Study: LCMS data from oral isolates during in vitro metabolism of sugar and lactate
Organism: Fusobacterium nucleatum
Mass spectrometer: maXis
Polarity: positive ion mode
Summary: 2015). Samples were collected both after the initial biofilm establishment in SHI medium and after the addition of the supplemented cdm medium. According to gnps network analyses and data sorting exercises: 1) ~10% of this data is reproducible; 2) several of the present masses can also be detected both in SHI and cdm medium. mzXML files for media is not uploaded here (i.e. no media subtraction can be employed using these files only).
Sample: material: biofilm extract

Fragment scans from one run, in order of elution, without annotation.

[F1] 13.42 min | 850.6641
mzs = [107.968,135.001,146.981,157.121,226.956,248.238,377.311,670.601,848.527,850.673];
intensities = [196,186,246,180,196,175,175,183,222,999];

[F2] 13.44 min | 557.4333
mzs = [150.125,174.005,292.279,311.285,352.898,421.907,554.355,554.562,555.394,557.438];
intensities = [82,49,53,51,76,50,53,52,107,999];

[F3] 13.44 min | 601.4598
mzs = [215.116,280.238,327.218,328.891,377.261,511.364,558.557,567.466,599.476,601.465];
intensities = [119,119,132,113,124,130,291,111,245,999];

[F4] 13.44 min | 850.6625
mzs = [135.004,135.103,150.129,189.138,190.140,200.944,270.982,294.935,410.499,781.531];
intensities = [425,321,325,999,330,398,570,321,366,366];

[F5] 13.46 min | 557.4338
mzs = [150.125,200.953,218.918,226.949,243.066,270.977,281.152,338.203,555.396,557.437];
intensities = [193,136,115,172,111,183,110,117,136,999];

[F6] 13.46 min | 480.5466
mzs = [135.008,149.131,195.096,216.929,256.306,441.332,477.327,478.336,478.535,480.549];
intensities = [67,64,65,75,61,62,135,128,92,999];

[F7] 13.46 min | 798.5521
mzs = [106.076,136.112,137.116,179.103,184.070,200.954,226.963,252.872,261.132,265.972];
intensities = [51,999,204,51,127,56,57,46,45,46];

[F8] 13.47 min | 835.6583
mzs = [146.982,173.078,184.072,216.932,226.951,420.878,435.186,652.597,653.601,835.670];
intensities = [107,999,137,68,103,86,81,106,75,254];

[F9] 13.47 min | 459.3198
mzs = [198.953,205.186,242.275,404.345,418.407,420.295,421.119,457.319,457.452,459.318];
intensities = [503,304,464,288,280,408,256,719,440,999];

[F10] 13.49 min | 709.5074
mzs = [184.072,439.205,495.265,496.270,551.322,552.333,607.382,663.449,664.461,709.513];
intensities = [193,450,999,230,360,237,226,668,388,624];

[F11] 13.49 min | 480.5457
mzs = [216.923,271.317,342.866,436.490,437.347,441.296,449.239,477.322,478.332,480.545];
intensities = [110,84,84,94,91,136,86,223,86,999];

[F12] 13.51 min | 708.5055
mzs = [184.070,216.923,439.204,495.265,496.266,551.327,552.323,663.452,664.455,708.503];
intensities = [259,213,256,971,427,389,281,999,234,861];

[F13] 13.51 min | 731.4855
mzs = [184.073,226.955,589.536,589.574,685.439,686.434,687.440,688.445,729.590,731.480];
intensities = [215,85,108,71,96,999,902,220,74,101];

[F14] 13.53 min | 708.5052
mzs = [216.921,439.205,495.262,496.267,551.326,552.338,607.384,663.454,664.455,708.511];
intensities = [154,218,999,296,497,225,171,531,219,871];

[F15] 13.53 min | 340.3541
mzs = [135.002,144.137,150.125,151.127,163.069,202.991,271.318,299.237,338.345,340.358];
intensities = [75,80,88,66,73,66,77,66,117,999];

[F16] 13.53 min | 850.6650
mzs = [146.983,149.117,183.191,188.148,189.138,190.142,436.832,587.552,686.452,850.675];
intensities = [44,42,43,35,999,115,40,35,42,422];

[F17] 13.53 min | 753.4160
mzs = [184.074,243.948,250.192,270.982,478.861,612.645,685.430,686.432,687.440,751.582];
intensities = [96,106,90,104,94,93,999,362,122,237];

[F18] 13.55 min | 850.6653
mzs = [135.005,149.117,189.138,190.141,190.176,266.035,613.887,668.584,685.647,850.675];
intensities = [78,116,492,231,90,109,81,88,85,999];

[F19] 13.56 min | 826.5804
mzs = [135.115,161.107,164.143,165.149,252.267,264.268,587.538,648.637,649.631,810.681];
intensities = [85,84,999,96,107,327,89,140,109,141];

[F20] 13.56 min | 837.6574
mzs = [173.079,174.080,175.122,226.948,652.597,685.428,686.440,776.600,835.669,837.654];
intensities = [999,103,35,51,48,46,51,29,97,51];

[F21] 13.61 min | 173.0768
mzs = [144.077,159.096,171.100,173.078];
intensities = [66,93,83,999];

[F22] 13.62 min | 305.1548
mzs = [168.065,170.957,205.114,212.241,236.985,303.115,303.141,305.157];
intensities = [75,70,99,51,54,94,61,999];

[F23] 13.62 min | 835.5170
mzs = [158.962,173.037,173.077,174.082,175.124,184.080,226.952,652.595,654.598,764.573];
intensities = [47,42,999,38,43,40,84,76,34,49];

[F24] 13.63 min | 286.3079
mzs = [109.100,133.091,135.082,145.070,217.116,260.126,268.209,268.307,284.308,286.310];
intensities = [161,98,148,118,177,120,102,123,143,999];

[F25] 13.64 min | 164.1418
mzs = [106.063,134.095,135.103,136.108,148.113,149.120,150.125,162.111,162.127,164.143];
intensities = [51,303,423,57,46,143,33,33,48,999];

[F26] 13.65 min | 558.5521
mzs = [200.965,216.923,270.980,336.939,354.895,354.985,355.086,490.880,520.455,558.558];
intensities = [189,189,173,205,359,205,162,199,170,999];

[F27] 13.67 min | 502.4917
mzs = [200.957,270.983,460.337,461.335,462.335,463.354,464.353,465.368,500.509,502.494];
intensities = [169,177,166,577,166,740,343,380,208,999];

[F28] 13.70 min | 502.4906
mzs = [136.007,158.966,265.962,461.339,463.355,464.356,499.379,500.438,500.514,502.495];
intensities = [76,115,75,323,422,219,107,81,94,999];

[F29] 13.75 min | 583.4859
mzs = [107.972,150.131,158.963,226.953,522.601,536.583,580.717,581.404,581.486,583.487];
intensities = [97,157,187,149,120,124,100,113,142,999];

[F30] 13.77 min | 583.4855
mzs = [104.058,135.001,293.123,341.284,362.942,513.956,520.513,536.574,581.429,583.486];
intensities = [68,67,69,72,70,66,86,134,96,999];

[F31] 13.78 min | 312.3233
mzs = [106.951,135.001,170.079,269.299,299.161,300.126,310.134,310.229,310.306,312.326];
intensities = [116,127,114,82,76,89,106,97,89,999];

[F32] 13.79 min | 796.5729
mzs = [134.098,137.114,150.127,151.130,163.072,216.057,489.344,511.307,560.497,727.313];
intensities = [71,63,999,99,59,59,63,58,167,58];

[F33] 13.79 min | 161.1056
mzs = [118.088,131.072,134.076,135.104,145.075,145.109,146.084,146.115,149.118,161.107];
intensities = [78,85,108,248,90,117,518,122,88,999];

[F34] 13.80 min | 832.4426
mzs = [158.964,226.950,264.271,294.940,560.496,561.524,763.573,776.604,828.617,829.580];
intensities = [496,999,139,559,498,160,116,124,141,156];

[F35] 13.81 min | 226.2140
mzs = [110.110,111.084,130.946,134.101,142.123,147.089,155.088,184.205,185.103,226.216];
intensities = [100,84,83,97,92,86,76,87,143,999];

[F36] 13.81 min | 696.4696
mzs = [150.126,377.922,494.561,560.501,561.503,562.499,564.473,693.557,694.455,696.474];
intensities = [154,46,54,999,186,73,62,61,61,56];

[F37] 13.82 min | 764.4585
mzs = [116.036,150.125,158.965,216.923,226.951,270.987,413.242,435.186,499.397,560.511];
intensities = [143,249,291,161,999,152,198,233,155,198];

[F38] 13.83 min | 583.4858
mzs = [150.128,209.139,265.274,297.292,323.918,328.898,521.505,553.299,581.403,583.490];
intensities = [44,61,44,44,44,41,47,43,60,999];

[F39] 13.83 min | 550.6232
mzs = [211.034,218.930,252.269,270.971,276.966,298.345,508.366,547.350,548.618,550.627];
intensities = [110,94,152,150,94,132,103,94,91,999];

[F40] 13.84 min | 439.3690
mzs = [189.162,209.087,243.942,247.204,293.225,306.887,419.345,421.352,437.238,439.375];
intensities = [71,69,69,63,69,79,74,73,110,999];

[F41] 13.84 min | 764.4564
mzs = [135.002,158.963,200.952,218.924,226.950,287.977,321.276,334.950,370.094,585.427];
intensities = [146,200,246,198,999,251,142,151,151,173];

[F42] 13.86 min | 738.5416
mzs = [135.003,150.129,151.130,226.948,252.122,258.287,601.517,657.353,735.482,738.549];
intensities = [159,297,117,256,117,124,187,126,154,999];

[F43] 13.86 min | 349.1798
mzs = [205.055,210.225,239.234,242.049,323.356,332.293,337.044,347.166,347.331,349.184];
intensities = [103,94,87,92,96,87,89,85,92,999];

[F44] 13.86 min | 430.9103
mzs = [158.963,226.952,233.981,314.866,320.863,327.207,371.327,390.373,392.326,428.445];
intensities = [337,999,121,79,83,77,106,127,90,104];

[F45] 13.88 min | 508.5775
mzs = [135.002,256.294,270.320,465.372,466.369,469.957,492.543,506.471,506.581,508.581];
intensities = [28,43,59,96,67,33,47,49,29,999];

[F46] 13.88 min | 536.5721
mzs = [135.000,264.269,265.266,282.276,502.501,520.508,521.508,533.363,534.511,536.574];
intensities = [82,898,160,111,138,484,273,113,146,999];

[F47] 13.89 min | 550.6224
mzs = [224.972,226.949,262.249,287.967,510.222,511.398,547.410,547.455,548.444,550.626];
intensities = [64,110,67,70,89,73,62,100,71,999];

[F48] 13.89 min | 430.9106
mzs = [149.019,159.993,192.955,226.951,287.967,291.177,294.938,386.325,428.324,429.332];
intensities = [116,132,114,999,127,173,125,125,145,200];

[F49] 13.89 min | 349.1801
mzs = [107.082,150.133,179.180,283.090,291.068,333.141,347.174,347.247,349.181];
intensities = [79,78,92,82,47,44,61,74,999];

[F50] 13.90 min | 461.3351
mzs = [135.004,150.133,227.097,243.945,256.964,265.958,295.164,459.321,459.497,461.336];
intensities = [107,102,109,102,110,184,265,163,102,999];

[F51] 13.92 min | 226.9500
mzs = [124.114,138.076,140.116,142.161,145.956,165.162,182.168,184.202,209.107,210.110];
intensities = [650,679,556,556,481,500,632,999,462,528];

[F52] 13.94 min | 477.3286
mzs = [129.072,189.052,189.091,226.947,228.229,256.259,270.975,474.809,475.475,477.334];
intensities = [404,370,341,335,560,554,635,358,399,999];

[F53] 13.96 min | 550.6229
mzs = [128.954,212.160,216.923,239.967,264.271,270.974,284.905,298.344,497.284,550.628];
intensities = [86,101,97,93,89,85,86,126,212,999];

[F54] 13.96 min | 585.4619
mzs = [226.951,252.878,311.935,315.006,447.909,545.379,583.401,583.431,583.489,585.467];
intensities = [239,153,178,208,189,172,162,210,296,999];

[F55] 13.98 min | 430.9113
mzs = [158.962,161.020,216.929,226.951,262.256,294.938,298.284,362.931,412.284,429.328];
intensities = [336,151,111,999,151,203,126,126,126,104];

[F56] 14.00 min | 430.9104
mzs = [137.119,143.948,151.152,158.963,226.953,274.138,296.088,362.927,373.348,389.292];
intensities = [153,102,113,217,999,117,121,119,105,105];

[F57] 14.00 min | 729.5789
mzs = [173.079,226.948,302.908,363.256,686.438,706.128,727.490,727.569,727.989,729.582];
intensities = [157,179,114,135,171,149,332,118,126,999];

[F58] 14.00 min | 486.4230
mzs = [116.055,129.989,172.120,200.950,216.915,226.948,352.919,442.377,455.330,486.426];
intensities = [128,121,113,254,163,173,117,108,121,999];

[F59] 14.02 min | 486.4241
mzs = [129.987,200.948,216.923,234.962,361.010,443.319,449.342,484.483,484.859,486.426];
intensities = [74,65,74,63,62,61,70,88,62,999];

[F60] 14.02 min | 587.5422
mzs = [135.001,150.126,151.125,275.200,302.170,310.215,519.368,585.464,585.619,587.549];
intensities = [168,354,104,122,107,107,105,327,116,999];
